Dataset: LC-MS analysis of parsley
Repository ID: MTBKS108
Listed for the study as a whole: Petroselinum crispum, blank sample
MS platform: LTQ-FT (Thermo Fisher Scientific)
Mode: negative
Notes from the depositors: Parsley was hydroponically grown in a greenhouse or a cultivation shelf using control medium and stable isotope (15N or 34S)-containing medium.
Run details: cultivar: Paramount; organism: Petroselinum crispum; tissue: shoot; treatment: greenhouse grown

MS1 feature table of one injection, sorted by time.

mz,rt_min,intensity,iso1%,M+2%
721.177,55.58,6.5e4,39,8
1003.251,55.58,5.6e4,53,19
919.303,55.61,2.8e4,60,12
795.178,55.68,2.0e4,42,-
781.292,55.72,2.2e4,-,-
577.287,55.75,8.1e4,31,-
531.282,55.75,3.2e4,39,-
1211.290,55.75,2.9e4,84,29
1147.462,55.75,2.5e4,72,-
1089.420,55.79,4.7e4,64,18
662.275,55.79,2.8e4,30,-
526.227,55.83,2.2e4,-,-
1303.375,55.83,2.1e4,61,-
181.072,55.83,1.9e4,-,-
557.103,55.83,1.8e4,-,-
469.151,55.86,8.3e4,27,-
557.144,55.86,2.6e4,-,-
526.234,55.86,2.6e4,-,-
581.628,55.86,2.4e4,-,-
571.183,55.86,2.3e4,35,-
163.040,55.86,2.2e4,-,-
613.937,55.86,2.0e4,-,-
1173.809,55.86,1.9e4,-,-
349.093,55.90,4.1e4,-,-
1173.258,55.90,2.2e4,60,-
1144.290,55.90,2.2e4,141,-
557.117,55.94,4.2e4,-,-
1115.225,55.94,2.9e4,54,-
739.209,55.94,2.8e4,40,-
557.112,55.94,2.6e4,-,-
1207.279,55.94,2.1e4,61,-
581.607,55.94,2.1e4,-,-
526.218,55.94,2.1e4,-,-
650.036,55.94,2.0e4,-,-
650.029,55.94,1.9e4,-,-
1115.771,55.98,2.9e4,39,-
953.273,55.98,2.1e4,54,-
480.474,55.98,1.9e4,-,-
559.146,56.02,1.0e5,26,5
957.304,56.12,2.6e4,52,-
943.267,56.20,8.4e4,50,14
919.303,56.24,7.4e4,45,15
819.235,56.24,3.9e4,46,16
829.219,56.36,4.5e4,39,-
769.235,56.36,1.9e4,34,-
1103.269,56.40,2.4e4,59,22
653.128,56.44,2.2e4,38,-
637.155,56.47,2.7e4,32,-
650.063,56.47,2.7e4,-,-
747.251,56.47,2.0e4,47,-
123.037,56.51,5.3e4,-,-
1265.318,56.51,3.1e4,54,-
1269.303,56.51,3.0e4,68,-
1284.261,56.51,2.0e4,-,-
613.931,56.55,4.4e4,-,-
1285.268,56.55,3.6e4,81,42
1253.331,56.55,2.7e4,71,-
713.150,56.55,2.1e4,-,-
715.098,56.55,2.0e4,-,-
615.104,56.55,1.8e4,46,-
617.164,56.59,3.1e4,-,-
425.146,56.59,2.8e4,-,-
1015.347,56.59,2.4e4,67,-
502.322,56.59,2.3e4,-,-
615.123,56.59,2.2e4,-,-
612.378,56.59,2.1e4,-,-
123.238,56.59,2.0e4,-,-
428.144,56.59,2.0e4,-,-
581.626,56.63,7.4e4,-,-
615.193,56.63,5.7e4,-,-
1231.407,56.63,5.4e4,-,-
1231.264,56.63,4.9e4,-,-
615.203,56.63,3.4e4,-,-
615.132,56.63,3.2e4,49,-
1236.364,56.63,2.6e4,-,-
1227.852,56.63,1.9e4,-,-
615.144,56.67,8.0e4,-,-
571.183,56.67,3.9e4,35,-
581.658,56.67,3.5e4,-,-
923.263,56.67,3.4e4,144,-
615.118,56.67,2.3e4,-,-
615.109,56.67,2.0e4,41,-
719.184,56.70,7.3e4,44,-
123.037,56.70,7.0e4,-,-
427.140,56.70,5.3e4,-,-
1263.375,56.70,5.3e4,75,31
675.194,56.70,5.2e4,27,-
1231.232,56.70,5.1e4,52,-
469.136,56.70,4.7e4,-,-
409.288,56.70,4.1e4,-,-
647.198,56.70,4.1e4,-,-
356.477,56.70,4.0e4,-,-
1348.938,56.70,3.8e4,-,-
451.125,56.70,3.3e4,-,-
553.173,56.70,2.7e4,-,-
1159.836,56.70,2.6e4,-,-
315.737,56.70,2.6e4,-,-
920.876,56.70,2.5e4,-,-
526.212,56.74,7.5e4,-,-
1467.422,56.74,6.3e4,165,-
480.456,56.74,4.4e4,-,-
552.524,56.74,4.4e4,-,-
509.183,56.74,3.6e4,-,-
442.021,56.74,3.3e4,-,-
526.201,56.74,2.9e4,-,-
615.207,56.74,2.9e4,-,-
381.053,56.74,2.5e4,-,-
1231.451,56.74,2.3e4,-,-
581.617,56.77,9.5e4,-,-
526.227,56.77,9.2e4,-,-
650.040,56.77,9.0e4,-,-
736.708,56.77,6.3e4,-,-
480.469,56.77,5.9e4,-,-
442.032,56.77,4.5e4,-,-
650.059,56.77,4.2e4,-,-
181.071,56.77,2.3e4,-,-
425.032,56.77,2.0e4,-,-
1481.903,56.81,9.3e4,46,-
615.150,56.81,7.2e4,-,-
1438.402,56.81,4.8e4,169,-
1202.833,56.81,4.3e4,-,-
1175.266,56.81,4.2e4,-,-
1017.363,56.81,4.0e4,51,-
1235.434,56.81,2.2e4,-,-
581.638,56.84,1.0e5,-,-
526.248,56.84,9.0e4,-,-
1409.883,56.84,7.4e4,38,-
480.485,56.84,7.3e4,-,-
613.950,56.84,7.2e4,-,-
736.739,56.84,5.9e4,-,-
552.557,56.84,5.7e4,-,-
442.048,56.84,5.1e4,-,-
1410.384,56.84,4.7e4,-,-
409.307,56.84,4.0e4,-,-
1277.321,56.84,3.6e4,-,-
334.888,56.84,3.6e4,-,-
471.123,56.84,3.1e4,-,-
873.320,56.84,2.5e4,-,-
1452.383,56.87,9.3e4,138,-
1380.362,56.87,8.0e4,126,-
163.040,56.87,6.5e4,-,-
1337.863,56.87,3.0e4,-,-
1338.366,56.87,2.2e4,-,-
315.741,56.87,2.0e4,-,-
516.728,56.87,2.0e4,-,-
690.652,56.90,4.5e4,-,-
480.461,56.90,3.7e4,-,-
409.280,56.90,2.6e4,-,-
518.093,56.90,2.5e4,78,-
1145.797,56.90,2.2e4,-,-
690.632,56.90,2.2e4,-,-
517.720,56.93,6.7e4,-,-
163.040,56.93,6.7e4,-,-
612.651,56.93,5.8e4,-,-
557.107,56.93,5.4e4,24,-
552.547,56.93,5.2e4,-,-
747.094,56.93,4.8e4,-,-
470.155,56.93,4.8e4,-,-
442.038,56.93,4.2e4,-,-
519.216,56.93,3.7e4,69,-
674.489,56.93,3.6e4,-,-
615.799,56.93,3.3e4,-,-
479.853,56.93,2.9e4,-,-
381.067,56.93,2.6e4,-,-
561.638,56.93,2.4e4,-,-
1118.878,56.93,2.1e4,-,-
518.717,56.93,2.1e4,-,-
513.119,56.93,2.0e4,-,-
613.697,56.93,1.9e4,-,-
1117.179,56.93,1.8e4,-,-
181.072,56.93,1.8e4,-,-
843.105,56.96,8.0e4,-,-
613.928,56.96,7.0e4,-,-
690.666,56.96,6.6e4,-,-
750.212,56.96,6.3e4,-,-
552.537,56.96,6.2e4,-,-
1127.652,56.96,5.3e4,-,-
850.042,56.96,4.5e4,-,-
789.335,56.96,3.8e4,-,-
1144.287,56.96,3.5e4,95,-
846.081,56.96,3.5e4,-,-
1029.213,56.96,3.4e4,46,-
356.481,56.96,3.3e4,-,-
307.083,56.96,3.1e4,-,-
610.570,56.96,2.8e4,-,-
611.609,56.96,2.6e4,-,-
559.440,56.96,2.2e4,-,-
1120.622,56.99,6.0e4,-,-
560.325,56.99,4.9e4,-,-
356.478,56.99,3.3e4,-,-
381.061,56.99,3.2e4,-,-
562.077,56.99,3.0e4,-,-
1072.270,56.99,2.4e4,93,-
840.149,56.99,2.2e4,-,-
1113.663,56.99,2.1e4,-,-
448.262,56.99,1.8e4,-,-
581.642,57.03,1.0e5,-,-
526.243,57.03,9.5e4,-,-
480.485,57.03,7.1e4,-,-
163.040,57.03,6.1e4,-,-
1122.371,57.03,4.7e4,-,-
514.136,57.03,4.6e4,-,-
1125.886,57.03,4.0e4,-,-
789.353,57.03,4.0e4,-,-
356.490,57.03,3.7e4,-,-
520.720,57.03,3.5e4,42,-
409.302,57.03,3.5e4,-,-
381.072,57.03,3.0e4,-,-
517.969,57.03,3.0e4,94,-
526.257,57.03,2.8e4,-,-
483.727,57.03,2.7e4,-,-
557.089,57.03,2.4e4,-,-
315.749,57.03,2.3e4,-,-
845.087,57.03,2.2e4,-,-
1129.423,57.03,2.2e4,-,-
562.517,57.03,2.0e4,-,-
1116.378,57.03,2.0e4,-,-
1115.014,57.03,1.9e4,315,-
516.234,57.03,1.8e4,-,-
480.493,57.07,8.9e4,-,-
962.254,57.07,8.1e4,-,-
526.252,57.07,8.0e4,-,-
650.075,57.07,7.8e4,-,-
562.957,57.07,7.1e4,-,-
561.199,57.07,6.4e4,-,-
613.960,57.07,6.3e4,-,-
967.433,57.07,5.9e4,-,-
1124.126,57.07,5.7e4,-,-
552.565,57.07,5.1e4,-,-
673.226,57.07,4.6e4,-,-
677.029,57.07,4.4e4,-,-
841.133,57.07,3.8e4,-,-
557.155,57.07,3.7e4,-,-
481.137,57.07,3.6e4,-,-
520.468,57.07,3.5e4,68,-
442.053,57.07,3.4e4,-,-
966.133,57.07,3.1e4,-,-
560.762,57.07,2.8e4,-,-
334.890,57.07,2.8e4,-,-
450.509,57.07,2.4e4,-,-
557.173,57.07,2.4e4,-,-
381.081,57.07,2.3e4,-,-
1125.580,57.07,2.3e4,-,-
1115.059,57.07,2.1e4,182,-
480.708,57.07,2.0e4,-,-
526.236,57.12,7.7e4,-,-
614.746,57.12,6.9e4,-,-
959.686,57.12,6.5e4,-,-
613.940,57.12,6.2e4,-,-
111.428,57.12,5.4e4,-,-
563.840,57.12,5.0e4,-,-
675.757,57.12,4.0e4,-,-
483.076,57.12,3.9e4,-,-
482.105,57.12,3.6e4,-,-
409.296,57.12,3.5e4,-,-
517.348,57.12,3.4e4,-,-
223.262,57.12,3.4e4,-,-
409.291,57.12,3.4e4,-,-
739.210,57.12,3.2e4,-,-
847.078,57.12,3.0e4,-,-
1116.344,57.12,3.0e4,-,-
671.968,57.12,3.0e4,-,-
520.343,57.12,2.9e4,-,-
1116.357,57.12,2.6e4,-,-
751.780,57.12,2.2e4,-,-
519.591,57.12,2.0e4,-,-
513.120,57.12,2.0e4,-,-
394.679,57.12,1.8e4,-,-
650.062,57.16,8.8e4,-,-
581.633,57.16,8.8e4,-,-
690.689,57.16,6.2e4,-,-
480.477,57.16,6.1e4,-,-
736.728,57.16,6.0e4,-,-
836.199,57.16,5.8e4,102,-
748.650,57.16,5.2e4,-,-
1105.086,57.16,5.1e4,-,-
850.074,57.16,4.3e4,-,-
839.169,57.16,3.1e4,-,-
920.911,57.16,3.1e4,-,-
557.159,57.16,2.9e4,-,-
518.841,57.16,2.9e4,-,-
516.976,57.16,2.5e4,75,-
481.782,57.16,2.3e4,-,-
750.995,57.16,2.3e4,-,-
1115.074,57.16,2.2e4,133,-
557.170,57.16,2.1e4,-,-
1115.442,57.16,1.9e4,-,-
371.537,57.16,1.9e4,-,-
557.082,57.16,1.8e4,-,-
964.837,57.19,7.4e4,-,-
223.061,57.19,6.9e4,-,-
557.151,57.19,4.7e4,-,-
442.042,57.19,4.0e4,-,-
1115.134,57.19,3.6e4,-,-
557.098,57.19,3.3e4,-,-
1124.561,57.19,3.3e4,-,-
513.150,57.19,3.3e4,-,-
1106.118,57.19,3.3e4,-,-
1343.895,57.19,3.0e4,-,-
502.316,57.19,2.9e4,-,-
1354.018,57.19,2.9e4,-,-
557.166,57.19,2.9e4,-,-
1115.397,57.19,2.7e4,-,-
518.343,57.19,2.3e4,-,-
1115.426,57.19,2.2e4,68,-
655.101,57.19,2.2e4,-,-
356.491,57.19,2.1e4,-,-
554.838,57.19,2.0e4,-,-
515.864,57.19,1.8e4,-,-
526.229,57.23,8.5e4,-,-
480.470,57.23,6.6e4,-,-
736.717,57.23,5.5e4,-,-
552.540,57.23,5.5e4,-,-
350.097,57.23,3.4e4,-,-
1004.605,57.23,3.2e4,-,-
581.608,57.23,3.2e4,-,-
334.876,57.23,2.9e4,-,-
789.337,57.23,2.8e4,-,-
1227.835,57.23,2.7e4,-,-
1394.233,57.23,2.1e4,152,-
557.178,57.23,2.0e4,-,-
517.224,57.23,1.9e4,-,-
581.625,57.26,8.5e4,-,-
650.051,57.26,7.8e4,-,-
690.675,57.26,6.0e4,-,-
850.056,57.26,3.7e4,-,-
356.486,57.26,3.1e4,-,-
334.881,57.26,2.8e4,-,-
480.494,57.26,2.7e4,-,-
1394.261,57.26,2.7e4,168,-
1203.323,57.29,1.9e4,58,-
1169.186,57.32,4.4e4,45,-
1168.180,57.32,2.3e4,-,-
1187.400,57.32,2.0e4,65,-
1137.248,57.36,3.4e4,49,-
1153.222,57.36,3.0e4,76,-
1277.321,57.36,2.5e4,65,-
690.662,57.36,2.5e4,-,-
1207.279,57.40,5.3e4,58,18
579.112,57.40,1.8e4,27,-
675.194,57.43,3.5e4,35,-
526.205,57.43,2.1e4,-,-
619.270,57.50,2.6e4,36,-
1389.375,57.50,2.4e4,82,-
526.214,57.50,2.1e4,-,-
787.245,57.56,7.0e4,40,10
943.267,57.56,3.0e4,-,-
678.307,57.60,2.3e4,47,-
749.193,57.60,2.1e4,36,-
1189.268,57.68,5.3e4,70,27
979.325,57.68,4.1e4,52,17
933.318,57.68,3.7e4,58,18
572.135,57.73,7.3e4,66,-
587.141,57.77,3.6e4,28,6
801.203,57.81,8.6e4,44,10
601.156,57.85,2.5e4,56,-
731.182,57.97,2.7e4,34,-
855.235,58.01,4.6e4,45,13
646.280,58.05,1.8e4,21,-
833.250,58.17,8.1e4,39,11
599.251,58.26,5.2e4,32,-
861.246,58.26,1.8e4,42,8
817.256,58.39,4.6e4,41,8
831.214,58.47,2.3e4,40,12
895.302,58.51,3.2e4,42,13
933.453,58.55,4.3e4,51,13
490.227,58.59,1.8e4,29,-
943.266,58.63,9.5e4,54,15
357.192,58.67,2.8e4,19,-
933.318,58.70,8.2e4,53,14
1205.336,58.70,3.6e4,79,30
661.288,58.75,4.6e4,38,7
587.141,58.75,2.0e4,34,-
857.251,58.87,4.4e4,41,11
963.329,58.87,3.8e4,54,14
903.308,58.87,3.6e4,46,21
1009.334,58.87,2.7e4,58,17
949.313,59.04,2.1e4,55,14
674.275,59.08,5.1e4,35,6
673.307,59.12,3.1e4,35,8
669.385,59.12,3.0e4,37,-
557.167,59.25,1.9e4,-,-
1231.350,59.29,3.0e4,63,26
779.182,59.33,3.6e4,41,10
689.208,59.50,1.0e5,31,5
1088.312,59.50,1.9e4,-,-
857.251,59.55,2.2e4,59,12
763.208,59.68,3.6e4,38,7
943.266,59.77,3.6e4,51,16
1173.308,59.81,9.7e4,-,-
1175.315,59.81,2.2e4,32,-
937.314,59.85,1.8e4,64,22
646.281,59.89,2.1e4,32,-
1087.308,59.93,3.6e4,-,-
737.359,60.14,4.3e4,36,7
925.480,60.14,3.9e4,54,21
765.224,60.18,2.3e4,36,9
857.251,60.27,1.8e4,51,11
660.296,60.76,2.9e4,35,6
933.318,60.94,2.5e4,50,14
